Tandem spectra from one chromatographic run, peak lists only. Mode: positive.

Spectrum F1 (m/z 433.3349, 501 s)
373.315 (24), 372.310 (7), 223.138 (64), 206.111 (96), 205.105 (100), 204.099 (6), 192.096 (5), 191.112 (9), 190.106 (4), 164.101 (4), 163.117 (67), 163.095 (4), 162.111 (19), 136.106 (4)

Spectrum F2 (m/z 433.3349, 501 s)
415.358 (14), 414.377 (10), 401.347 (62), 400.441 (24), 373.354 (16), 372.398 (6), 223.188 (100), 206.167 (13), 205.206 (16)

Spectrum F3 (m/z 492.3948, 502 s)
483.910 (22), 483.203 (43), 475.289 (30), 474.146 (26), 473.406 (40), 464.761 (22), 463.923 (22), 456.197 (19), 447.354 (34), 434.407 (100), 433.319 (61), 432.330 (27), 320.040 (15), 244.155 (13)

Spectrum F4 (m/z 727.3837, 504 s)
671.272 (28), 669.331 (79), 615.207 (10), 613.269 (68), 557.196 (27), 552.750 (7), 547.482 (7), 464.891 (9), 427.188 (100), 406.357 (6), 371.125 (24), 369.181 (32), 239.030 (23), 193.823 (7)

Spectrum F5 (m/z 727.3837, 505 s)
671.390 (14), 669.363 (100), 427.247 (8)

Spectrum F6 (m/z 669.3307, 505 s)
669.332 (42), 613.269 (94), 557.207 (51), 369.183 (100), 313.120 (28), 283.110 (12), 245.094 (8), 181.026 (18)

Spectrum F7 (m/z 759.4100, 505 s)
702.362 (10), 701.359 (31), 402.212 (15), 401.209 (100), 371.198 (5), 245.094 (11), 241.062 (8)

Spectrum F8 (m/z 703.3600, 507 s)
403.215 (44), 402.212 (100), 401.209 (68), 247.099 (6), 246.097 (27), 245.094 (46), 242.066 (15), 241.063 (27), 190.035 (7), 189.031 (22)

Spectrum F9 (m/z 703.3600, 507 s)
646.285 (8), 403.128 (13), 402.198 (91), 401.421 (100), 245.129 (4)

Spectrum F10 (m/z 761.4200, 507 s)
703.367 (12), 702.363 (14), 695.317 (9), 694.318 (9), 693.318 (9), 403.215 (29), 402.212 (100), 401.209 (77), 246.097 (12), 245.094 (21), 242.067 (7), 241.062 (13), 189.031 (8)

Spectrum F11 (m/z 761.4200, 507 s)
703.311 (19), 702.406 (100), 701.691 (18)

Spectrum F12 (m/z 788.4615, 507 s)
701.359 (10), 401.209 (100), 371.197 (5), 245.094 (16), 241.063 (8)

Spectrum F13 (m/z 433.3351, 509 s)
373.315 (13), 223.138 (32), 206.111 (95), 205.105 (100), 204.099 (6), 191.112 (7), 164.101 (7), 163.117 (67), 163.095 (7), 162.111 (20), 136.106 (5)

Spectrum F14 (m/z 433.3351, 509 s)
415.385 (16), 414.351 (9), 401.300 (59), 400.337 (22), 373.347 (16), 372.344 (6), 223.137 (100), 206.087 (12), 205.093 (14)

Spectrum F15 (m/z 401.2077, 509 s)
345.117 (5), 301.106 (4), 245.067 (100), 241.088 (6), 189.052 (32)

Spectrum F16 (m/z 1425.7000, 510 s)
725.397 (61), 724.400 (100), 723.396 (63)

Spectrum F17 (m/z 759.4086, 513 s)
701.357 (13), 401.208 (100), 245.094 (16), 241.062 (12)

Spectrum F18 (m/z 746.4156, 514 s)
701.358 (9), 401.209 (100), 245.094 (21), 241.062 (12), 189.031 (5)

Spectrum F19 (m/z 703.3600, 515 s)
403.215 (45), 402.212 (100), 401.209 (68), 247.099 (7), 246.097 (29), 245.094 (49), 242.066 (16), 241.062 (27), 190.035 (7), 189.031 (23)

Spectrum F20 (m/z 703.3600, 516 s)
647.311 (4), 646.331 (7), 403.169 (31), 402.246 (100), 401.370 (76), 245.101 (4)

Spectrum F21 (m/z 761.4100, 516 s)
703.368 (10), 702.352 (14), 695.325 (7), 694.320 (8), 693.306 (5), 403.215 (26), 402.212 (100), 401.208 (76), 246.097 (11), 245.093 (24), 242.066 (7), 241.061 (17), 189.030 (8), 157.202 (4)

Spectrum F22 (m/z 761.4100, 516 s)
703.282 (46), 702.322 (100), 701.421 (12)

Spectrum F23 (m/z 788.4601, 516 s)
701.357 (15), 401.209 (100), 245.094 (22), 241.062 (11)

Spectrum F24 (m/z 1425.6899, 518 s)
725.298 (66), 724.294 (100), 723.319 (63)

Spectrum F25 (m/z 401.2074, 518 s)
345.143 (5), 301.104 (4), 245.099 (100), 241.057 (5), 189.027 (29)

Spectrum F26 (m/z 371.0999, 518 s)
355.070 (99), 339.038 (5), 299.062 (6), 285.010 (94), 281.051 (14), 266.999 (100), 241.062 (14), 149.045 (7)

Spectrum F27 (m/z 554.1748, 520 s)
537.324 (18), 536.583 (13), 519.219 (18), 371.076 (100)

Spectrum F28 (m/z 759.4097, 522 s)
701.360 (14), 401.209 (100), 245.094 (17), 241.062 (11)

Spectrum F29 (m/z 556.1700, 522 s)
539.289 (48), 538.301 (22), 521.046 (22), 501.160 (27), 498.426 (5), 485.770 (5), 449.340 (5), 373.099 (46), 372.103 (18), 371.094 (29), 313.144 (48), 311.268 (100), 227.162 (5), 201.138 (68)

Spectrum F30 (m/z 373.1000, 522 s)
357.068 (98), 341.040 (5), 301.061 (7), 287.007 (91), 286.010 (17), 285.009 (24), 283.049 (15), 268.996 (100), 267.999 (20), 266.999 (26)

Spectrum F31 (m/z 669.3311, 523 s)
669.333 (39), 614.274 (16), 613.270 (88), 558.210 (9), 557.208 (54), 370.186 (11), 369.183 (100), 313.120 (33), 283.110 (13), 245.094 (9), 181.026 (20)

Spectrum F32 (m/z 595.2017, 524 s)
586.085 (14), 578.382 (23), 577.466 (100), 576.701 (48), 559.779 (20), 553.619 (17), 539.465 (15), 538.337 (19), 535.207 (21), 502.800 (17), 447.133 (18), 407.466 (15), 372.924 (13), 371.165 (12)

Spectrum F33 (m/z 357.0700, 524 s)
357.068 (100), 341.037 (3), 287.007 (41), 286.010 (33), 285.010 (19), 270.975 (2), 268.996 (42), 267.999 (34), 266.999 (21)

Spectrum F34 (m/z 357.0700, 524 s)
341.049 (5), 286.995 (29), 285.989 (11), 285.020 (8), 271.020 (5), 269.964 (5), 268.915 (100), 267.945 (71), 266.939 (34)

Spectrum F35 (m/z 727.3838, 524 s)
672.282 (5), 671.272 (20), 670.335 (10), 669.332 (46), 615.211 (14), 614.274 (14), 613.269 (52), 557.207 (15), 428.191 (23), 427.188 (100), 371.126 (30), 369.182 (23), 313.119 (8), 239.031 (35)

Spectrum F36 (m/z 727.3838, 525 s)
672.276 (12), 671.272 (53), 670.385 (21), 669.312 (100), 613.327 (8), 427.169 (22)

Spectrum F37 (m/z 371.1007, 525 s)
355.070 (100), 339.038 (5), 299.061 (5), 285.009 (100), 281.051 (13), 268.979 (4), 266.999 (97), 181.026 (5), 149.045 (6)

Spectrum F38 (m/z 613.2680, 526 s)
613.269 (36), 557.207 (82), 501.144 (8), 369.183 (28), 313.120 (100), 283.109 (12), 245.094 (9), 227.047 (6), 189.031 (5), 181.026 (7)

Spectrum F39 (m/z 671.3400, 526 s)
671.339 (55), 615.276 (100), 614.273 (83), 613.268 (10), 559.212 (44), 558.210 (51), 557.208 (13), 371.189 (43), 370.186 (91), 369.183 (63), 314.124 (26), 313.120 (25), 283.110 (10), 181.026 (25)

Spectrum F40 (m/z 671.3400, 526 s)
615.203 (36), 614.389 (100), 613.699 (24), 558.271 (7), 370.231 (6), 369.247 (4)

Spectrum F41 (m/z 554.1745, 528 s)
542.695 (6), 537.199 (12), 536.370 (15), 519.131 (17), 371.111 (100)

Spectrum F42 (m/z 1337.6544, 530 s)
669.324 (100), 613.233 (43), 557.144 (12)

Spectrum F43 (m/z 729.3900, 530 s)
711.676 (6), 699.504 (5), 671.220 (11), 670.388 (100), 669.372 (73), 614.311 (20), 613.385 (21)

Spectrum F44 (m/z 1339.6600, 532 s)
671.358 (69), 670.358 (100), 669.348 (60), 615.293 (23), 614.286 (40), 613.300 (36), 558.273 (10), 557.289 (7)

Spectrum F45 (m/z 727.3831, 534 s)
669.439 (100), 668.700 (13), 526.502 (12), 482.533 (18)

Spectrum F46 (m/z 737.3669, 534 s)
669.331 (57), 613.268 (100), 557.206 (48), 546.258 (5), 369.182 (53), 313.120 (17), 283.110 (7), 181.026 (5)

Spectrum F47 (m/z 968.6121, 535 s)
669.331 (48), 613.269 (100), 557.207 (58), 369.182 (75), 313.120 (31), 300.290 (35), 300.145 (8), 283.263 (8), 283.109 (11), 245.094 (6), 181.026 (12)

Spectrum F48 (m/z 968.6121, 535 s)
669.335 (100), 613.275 (17), 300.276 (12)

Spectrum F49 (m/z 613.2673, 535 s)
613.269 (38), 557.206 (80), 501.144 (9), 369.182 (28), 313.120 (100), 283.109 (12), 245.094 (8), 227.047 (5), 189.031 (5), 181.026 (7)

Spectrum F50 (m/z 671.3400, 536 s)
671.339 (56), 615.275 (100), 614.272 (65), 559.212 (48), 558.210 (44), 557.208 (10), 371.188 (45), 370.186 (82), 369.182 (57), 315.126 (10), 314.123 (22), 313.120 (23), 283.109 (9), 181.026 (23)

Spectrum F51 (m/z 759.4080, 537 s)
701.359 (33), 691.312 (13), 575.349 (70), 557.186 (6), 419.235 (16), 401.209 (100), 371.202 (4), 363.173 (27), 356.425 (4), 245.093 (16), 241.065 (9), 227.068 (85), 197.058 (13), 127.015 (19)

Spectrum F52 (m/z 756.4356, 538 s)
756.425 (11), 713.374 (5), 707.396 (5), 698.423 (9), 670.265 (5), 669.341 (100), 613.284 (6)

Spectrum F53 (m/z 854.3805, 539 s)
692.317 (7), 423.377 (4), 302.212 (7), 301.213 (8), 247.210 (5), 186.058 (100), 184.074 (22)

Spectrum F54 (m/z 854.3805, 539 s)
837.552 (24), 836.393 (9), 818.323 (5), 796.443 (11), 795.388 (11), 702.375 (7), 692.386 (4), 669.365 (8), 186.024 (100)

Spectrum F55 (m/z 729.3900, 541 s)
711.453 (4), 710.536 (5), 682.956 (5), 671.354 (42), 670.351 (100), 669.299 (31), 614.167 (4), 613.293 (4), 509.211 (6)

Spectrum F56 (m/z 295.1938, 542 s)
278.259 (11), 277.282 (100), 267.217 (9), 263.212 (53), 253.163 (8), 239.074 (10), 234.935 (24), 221.178 (7), 219.095 (7), 179.099 (6), 155.132 (8), 153.181 (7), 123.081 (7), 97.125 (9)

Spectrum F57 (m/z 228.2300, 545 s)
211.235 (100), 210.258 (30), 193.143 (94), 187.011 (6), 186.098 (5), 182.181 (14), 170.159 (5), 169.165 (4), 155.186 (8), 151.169 (11), 150.092 (4), 111.136 (8), 88.073 (12)

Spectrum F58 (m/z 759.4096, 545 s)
701.358 (12), 401.209 (100), 245.094 (18), 241.062 (10), 189.031 (4)

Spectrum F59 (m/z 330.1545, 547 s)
313.208 (22), 312.217 (44), 311.249 (32), 293.962 (11), 288.259 (12), 283.314 (16), 272.152 (12), 270.238 (61), 269.326 (13), 268.285 (24), 258.180 (16), 256.214 (11), 207.012 (23), 186.049 (100)

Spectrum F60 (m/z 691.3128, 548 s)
691.311 (100), 481.175 (6), 425.112 (13), 391.224 (5), 369.050 (1), 245.094 (4), 189.031 (1), 185.077 (1), 184.073 (7), 181.026 (3)

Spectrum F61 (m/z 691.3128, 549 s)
674.381 (7), 673.342 (9), 635.369 (19), 633.451 (6), 632.786 (5), 631.211 (5), 565.267 (8), 481.127 (100), 424.969 (6), 391.165 (65), 377.119 (6), 301.068 (5), 183.970 (14)

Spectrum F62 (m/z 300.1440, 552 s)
283.221 (100), 282.256 (20)

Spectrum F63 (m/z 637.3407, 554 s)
637.342 (97), 581.282 (98), 525.220 (25), 353.188 (100), 297.125 (12), 241.063 (8), 165.031 (14)

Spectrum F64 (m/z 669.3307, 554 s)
669.330 (17), 613.270 (60), 557.207 (58), 501.145 (5), 385.214 (26), 369.214 (37), 363.173 (16), 313.120 (8), 307.110 (5), 245.094 (13), 229.099 (12), 195.042 (100), 181.026 (5), 165.031 (7)

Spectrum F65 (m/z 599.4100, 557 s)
312.298 (4), 311.294 (29), 243.159 (29), 221.181 (40), 220.178 (100), 219.174 (91), 177.112 (4), 133.086 (15)

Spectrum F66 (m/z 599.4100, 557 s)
582.369 (48), 581.454 (45), 526.292 (8), 525.429 (4), 311.295 (5), 243.162 (4), 221.152 (37), 220.157 (100), 219.188 (91)

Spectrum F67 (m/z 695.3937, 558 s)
695.393 (17), 637.341 (100), 581.279 (37), 353.188 (17), 184.074 (13)

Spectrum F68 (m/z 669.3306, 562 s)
669.331 (12), 613.269 (44), 557.207 (47), 501.144 (4), 385.214 (6), 369.188 (10), 363.172 (15), 307.109 (5), 195.042 (100), 165.031 (7)

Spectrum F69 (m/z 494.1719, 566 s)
477.343 (53), 476.394 (28), 475.405 (7), 458.532 (5), 445.132 (85), 439.096 (100), 436.443 (6), 435.198 (5), 434.094 (5), 285.296 (8), 284.236 (4), 283.298 (5)

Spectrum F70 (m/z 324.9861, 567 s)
324.986 (100), 309.962 (1), 114.066 (12)

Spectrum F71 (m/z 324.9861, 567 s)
307.215 (8), 297.214 (4), 296.263 (7), 115.077 (6), 114.061 (100)

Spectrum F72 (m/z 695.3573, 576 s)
678.694 (12), 677.618 (28), 676.880 (17), 665.460 (8), 659.095 (16), 637.371 (40), 635.234 (8), 621.157 (9), 610.229 (8), 574.332 (7), 457.160 (17), 364.861 (10), 185.123 (10), 184.031 (100)

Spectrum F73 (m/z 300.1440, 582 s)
283.295 (100), 282.320 (20), 257.171 (12), 239.286 (10), 225.146 (5)

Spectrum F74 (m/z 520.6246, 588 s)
503.443 (18), 502.675 (7), 462.560 (100), 461.450 (4)

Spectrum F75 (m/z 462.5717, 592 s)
445.468 (100), 444.353 (11), 430.516 (66), 145.030 (82), 143.034 (34)

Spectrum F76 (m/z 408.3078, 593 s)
406.279 (21), 391.217 (12), 390.256 (12), 362.323 (63), 348.238 (7), 334.352 (8), 294.072 (6), 267.053 (7), 266.200 (81), 250.184 (100), 249.172 (26), 222.248 (21), 221.158 (97), 220.150 (13)

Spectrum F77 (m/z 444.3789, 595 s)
429.078 (20), 427.146 (100), 426.043 (77), 406.693 (28), 402.944 (23), 401.698 (46), 385.329 (90), 384.006 (87), 367.289 (28), 359.220 (46), 342.281 (63), 311.310 (26), 300.277 (39), 114.086 (18)

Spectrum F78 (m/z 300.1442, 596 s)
284.095 (5), 283.222 (37), 282.208 (11), 255.210 (100), 90.123 (11)

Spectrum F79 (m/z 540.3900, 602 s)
540.393 (30), 522.382 (12), 186.078 (26), 185.077 (36), 184.073 (100), 105.110 (15), 104.107 (40)

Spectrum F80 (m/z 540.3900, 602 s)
523.141 (4), 522.339 (100), 521.403 (67), 520.362 (4), 186.048 (5), 185.037 (10), 184.028 (30)

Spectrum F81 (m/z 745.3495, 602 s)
687.298 (14), 631.235 (20), 575.172 (8), 389.149 (7), 185.077 (8), 184.073 (100), 159.080 (18), 133.085 (4), 104.107 (6)

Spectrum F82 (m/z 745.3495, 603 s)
728.529 (14), 727.556 (30), 709.364 (7), 689.315 (24), 687.263 (100), 685.471 (5), 184.072 (15)

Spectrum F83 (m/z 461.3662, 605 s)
401.346 (22), 400.340 (5), 223.138 (62), 206.111 (96), 205.105 (100), 204.099 (5), 192.096 (4), 191.112 (9), 164.101 (5), 163.117 (66), 163.095 (5), 162.111 (20), 136.106 (4)

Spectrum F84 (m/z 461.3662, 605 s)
443.328 (17), 442.350 (11), 429.319 (68), 428.468 (29), 401.369 (20), 400.377 (7), 223.130 (100), 222.197 (7), 206.129 (17), 205.138 (21)

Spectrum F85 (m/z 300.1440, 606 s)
283.243 (100), 282.339 (38), 281.229 (6), 268.233 (7), 258.246 (13), 257.317 (5), 255.274 (24), 254.027 (6), 240.127 (13), 225.199 (8), 168.108 (8), 128.889 (5)

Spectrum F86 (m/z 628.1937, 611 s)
611.302 (10), 610.385 (10), 593.258 (31), 592.620 (5), 445.239 (34), 389.190 (7), 371.094 (100), 355.225 (17), 241.132 (6), 223.133 (39), 207.076 (7)

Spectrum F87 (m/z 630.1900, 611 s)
613.289 (21), 612.485 (27), 595.088 (100), 573.908 (20), 447.039 (27), 446.155 (18), 445.245 (33), 373.051 (80), 372.093 (35), 371.089 (23), 357.158 (21), 224.963 (18), 224.013 (22), 223.067 (40)

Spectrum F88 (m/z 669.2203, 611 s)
613.269 (79), 557.207 (46), 501.141 (4), 369.183 (100), 313.120 (19), 283.109 (9), 181.026 (13)

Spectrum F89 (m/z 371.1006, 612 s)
355.070 (99), 339.038 (5), 299.061 (5), 285.010 (93), 281.051 (14), 268.978 (5), 266.999 (100), 149.045 (7)

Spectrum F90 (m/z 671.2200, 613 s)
653.403 (34), 639.571 (9), 635.017 (10), 627.238 (9), 615.261 (100), 614.224 (46), 613.246 (14), 611.333 (28), 577.120 (12), 555.067 (11), 548.385 (9), 526.247 (14), 448.972 (13), 350.375 (10)

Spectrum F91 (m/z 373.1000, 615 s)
357.068 (100), 287.007 (71), 286.010 (12), 285.010 (16), 283.049 (11), 268.997 (73), 268.000 (12), 266.999 (17), 149.045 (5)

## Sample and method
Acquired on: LTQ Velos ETD
Sample: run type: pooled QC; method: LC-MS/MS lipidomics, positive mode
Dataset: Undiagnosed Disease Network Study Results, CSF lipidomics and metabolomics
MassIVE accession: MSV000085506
